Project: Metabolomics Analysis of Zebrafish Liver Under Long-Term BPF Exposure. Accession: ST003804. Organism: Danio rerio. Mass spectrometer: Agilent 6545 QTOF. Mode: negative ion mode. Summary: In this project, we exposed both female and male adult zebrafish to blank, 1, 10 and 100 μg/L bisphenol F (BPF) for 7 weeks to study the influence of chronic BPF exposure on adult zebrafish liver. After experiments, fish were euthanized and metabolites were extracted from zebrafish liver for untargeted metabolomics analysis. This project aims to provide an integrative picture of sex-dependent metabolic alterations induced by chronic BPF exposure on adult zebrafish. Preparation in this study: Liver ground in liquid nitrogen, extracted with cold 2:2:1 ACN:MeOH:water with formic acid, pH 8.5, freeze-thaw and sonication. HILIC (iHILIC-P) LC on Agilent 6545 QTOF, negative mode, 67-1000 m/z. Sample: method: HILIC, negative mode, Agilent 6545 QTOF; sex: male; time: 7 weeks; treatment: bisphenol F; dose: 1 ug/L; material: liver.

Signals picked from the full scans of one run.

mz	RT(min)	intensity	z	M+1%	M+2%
103.0	7.06	8.9e2	-	-	-
179.1	7.08	5.6e2	-	-	-
244.1	7.08	3.5e2	-	-	-
293.2	7.10	3.9e2	-	-	-
117.0	7.13	6.3e2	-	-	-
147.0	7.23	1.4e3	-	-	-
323.0	7.23	3.9e2	-	-	-
145.0	7.26	1.4e3	-	-	-
101.0	7.30	4.1e2	-	-	-
606.1	7.35	5.7e2	-	-	-
81.0	7.36	3.2e2	-	-	-
91.0	7.40	1.6e3	-	-	-
293.2	7.40	4.2e2	-	-	-
426.0	7.41	6.9e2	-	-	-
347.0	7.43	1.2e3	-	-	-
503.2	7.45	4.9e2	-	-	-
143.1	7.45	3.6e2	-	-	-
84.0	7.46	5.6e3	-	-	-
91.0	7.54	1.7e3	-	-	-
89.0	7.61	3.7e2	-	-	-
133.0	7.63	3.3e4	1	4	1
115.0	7.63	1.8e3	-	-	-
237.0	7.63	6.6e2	-	-	-
153.0	7.64	1.2e3	-	-	-
97.0	7.66	1.7e3	-	-	-
252.9	7.66	3.4e2	-	-	-
79.0	7.69	5.7e2	-	-	-
115.1	7.69	3.8e2	-	-	-
91.0	7.88	1.5e3	-	-	-
565.0	7.88	4.8e2	-	-	-
85.0	7.93	3.1e2	-	-	-
174.0	7.96	5.9e2	-	-	-
169.0	7.98	8.5e2	-	-	-
506.0	8.11	3.4e2	-	-	-
259.0	8.13	5.4e2	-	-	-
272.9	8.13	3.8e2	-	-	-
163.0	8.14	1.3e3	-	-	-
119.0	8.16	1.6e3	-	-	-
139.0	8.16	4.3e2	-	-	-
91.0	8.19	1.5e3	-	-	-
115.1	8.19	3.7e2	-	-	-
195.9	8.19	3.4e2	-	-	-
97.0	8.22	2.3e4	-	-	-
270.9	8.22	1.7e3	-	-	-
174.9	8.22	1.5e3	-	-	-
252.9	8.22	1.1e3	-	-	-
194.9	8.22	1.0e3	-	-	-
99.0	8.22	7.5e2	-	-	-
85.0	8.22	2.7e2	-	-	-
89.0	8.24	2.4e3	-	-	-
167.0	8.24	9.5e2	-	-	-
155.0	8.31	4.6e2	-	-	-
81.0	8.37	2.9e2	-	-	-
228.9	8.49	2.5e2	-	-	-
294.9	8.49	2.4e2	-	-	-
91.0	8.52	1.5e3	-	-	-
188.9	8.54	3.2e2	-	-	-
138.9	8.64	4.9e2	-	-	-
161.0	8.66	1.4e3	-	-	-
91.0	8.66	1.4e3	-	-	-
73.0	8.66	1.3e3	-	-	-
204.9	8.66	3.0e2	-	-	-
117.0	8.67	3.6e3	-	-	-
182.9	8.69	4.3e2	-	-	-
85.0	8.72	2.3e2	-	-	-
91.0	8.74	1.4e3	-	-	-
123.0	8.77	9.8e2	-	-	-
101.0	8.79	6.2e3	-	-	-
145.0	8.79	1.4e3	-	-	-
167.0	8.79	5.0e2	-	-	-
188.9	8.85	4.0e2	-	-	-
91.0	8.89	1.5e3	-	-	-
294.9	8.95	2.4e2	-	-	-
91.0	8.99	1.6e3	-	-	-
228.9	9.00	2.7e2	-	-	-
157.1	9.04	3.0e2	-	-	-
97.0	9.09	2.9e2	-	-	-
194.9	9.10	7.6e2	-	-	-
293.2	9.12	3.4e2	-	-	-
188.9	9.17	2.5e2	-	-	-
143.1	9.22	3.5e2	-	-	-
97.0	9.32	3.6e2	-	-	-
123.0	9.44	3.1e2	-	-	-
174.0	9.52	3.1e2	-	-	-
91.0	9.55	1.5e3	-	-	-
293.2	9.58	3.2e2	-	-	-
232.9	9.65	4.7e2	-	-	-
97.0	9.73	3.1e2	-	-	-
115.1	9.95	3.3e2	-	-	-
238.9	10.00	3.8e2	-	-	-
154.9	10.08	7.1e2	-	-	-
173.0	10.11	3.2e3	-	-	-
143.1	10.33	2.8e2	-	-	-
157.1	10.33	2.7e2	-	-	-
115.1	10.46	3.1e2	-	-	-
174.0	10.48	4.0e2	-	-	-
97.0	10.60	4.4e2	-	-	-
339.9	10.63	3.9e2	-	-	-
157.1	10.71	2.5e2	-	-	-
97.0	10.89	4.2e2	-	-	-
157.0	10.89	2.9e2	-	-	-
560.9	11.14	2.5e2	-	-	-
97.0	11.19	4.3e2	-	-	-
250.0	11.36	3.1e2	-	-	-
143.1	11.37	3.2e2	-	-	-
115.1	11.42	3.0e2	-	-	-
116.9	11.44	3.1e2	-	-	-
194.9	11.54	3.7e2	-	-	-
116.9	11.62	3.3e2	-	-	-
339.9	11.64	3.4e2	-	-	-
133.0	11.82	3.0e2	-	-	-
115.1	11.84	3.0e2	-	-	-
560.9	11.87	2.5e2	-	-	-
133.0	12.10	2.9e2	-	-	-
97.0	12.12	3.5e2	-	-	-
115.1	12.22	3.0e2	-	-	-
81.0	12.22	2.4e2	-	-	-
89.0	12.27	2.2e2	-	-	-
133.0	12.34	2.8e2	-	-	-
85.0	12.42	2.7e2	-	-	-
194.9	12.44	2.8e2	-	-	-
339.9	12.54	3.0e2	-	-	-
107.9	12.75	3.0e2	-	-	-
115.1	12.83	2.9e2	-	-	-
133.0	12.83	2.8e2	-	-	-
97.0	12.95	2.6e2	-	-	-
89.0	13.00	2.7e2	-	-	-
293.2	13.30	3.8e2	-	-	-
97.0	13.38	2.5e2	-	-	-
115.1	13.65	2.5e2	-	-	-
133.0	13.81	2.6e2	-	-	-
191.0	13.91	1.1e3	-	-	-
293.2	13.94	2.3e2	-	-	-
175.0	13.96	3.9e3	-	-	-
97.0	14.01	1.1e3	-	-	-
156.9	14.11	7.1e2	-	-	-
77.0	14.33	3.4e2	-	-	-
96.0	14.38	2.9e2	-	-	-
77.0	14.72	3.7e2	-	-	-
96.0	14.96	3.2e2	-	-	-
293.2	15.32	3.0e2	-	-	-
123.9	15.52	2.5e2	-	-	-
293.2	15.97	4.0e2	-	-	-
96.0	15.97	4.0e2	-	-	-
105.9	15.98	5.3e2	-	-	-
77.0	15.98	4.5e2	-	-	-
173.0	16.00	2.9e3	-	-	-
154.9	16.00	5.4e2	-	-	-
249.0	16.02	3.5e4	-	-	-
337.9	16.02	2.3e3	-	-	-
119.0	16.05	4.0e4	-	-	-
183.0	16.08	3.6e2	-	-	-
85.0	16.12	3.2e2	-	-	-
103.0	16.17	3.0e2	-	-	-
415.0	16.25	2.5e2	-	-	-
246.0	16.27	3.0e2	-	-	-
281.0	16.30	3.6e2	-	-	-
491.0	16.38	3.2e2	-	-	-
445.0	16.40	3.7e2	-	-	-
196.0	16.50	3.0e2	-	-	-
246.0	16.75	2.5e2	-	-	-
491.0	16.82	2.9e2	-	-	-
984.0	16.95	4.1e2	-	-	-
196.0	16.95	3.4e2	-	-	-
183.0	16.97	3.3e2	-	-	-
325.0	17.00	3.4e2	-	-	-
119.0	17.12	1.3e4	-	-	-
325.0	17.20	3.2e2	-	-	-
491.0	17.22	3.0e2	-	-	-
183.0	17.42	2.4e2	-	-	-
119.0	17.44	1.2e4	-	-	-
325.0	17.44	3.1e2	-	-	-
281.0	17.55	3.2e2	-	-	-
119.0	17.59	1.3e4	-	-	-
119.0	17.74	1.2e4	-	-	-
119.0	17.80	1.3e4	-	-	-
281.0	17.85	3.4e2	-	-	-
103.0	17.90	3.9e2	-	-	-
119.0	18.07	1.2e4	-	-	-
85.0	18.10	2.9e2	-	-	-
491.0	18.17	3.7e2	-	-	-
196.0	18.19	3.3e2	-	-	-
119.0	18.20	1.2e4	-	-	-
957.0	18.32	2.4e2	-	-	-
85.0	18.44	3.4e2	-	-	-
103.0	18.44	3.1e2	-	-	-
119.0	18.49	1.2e4	-	-	-
491.0	18.57	3.3e2	-	-	-
119.0	18.67	1.2e4	-	-	-
246.0	18.70	2.8e2	-	-	-
281.0	18.74	3.1e2	-	-	-
325.0	18.74	2.5e2	-	-	-
103.0	18.75	3.4e2	-	-	-
85.0	18.82	3.2e2	-	-	-
119.0	18.84	1.2e4	-	-	-
491.0	18.87	2.7e2	-	-	-
196.0	18.92	3.2e2	-	-	-
119.0	18.97	1.2e4	-	-	-
103.0	19.05	3.1e2	-	-	-
119.0	19.14	1.2e4	-	-	-
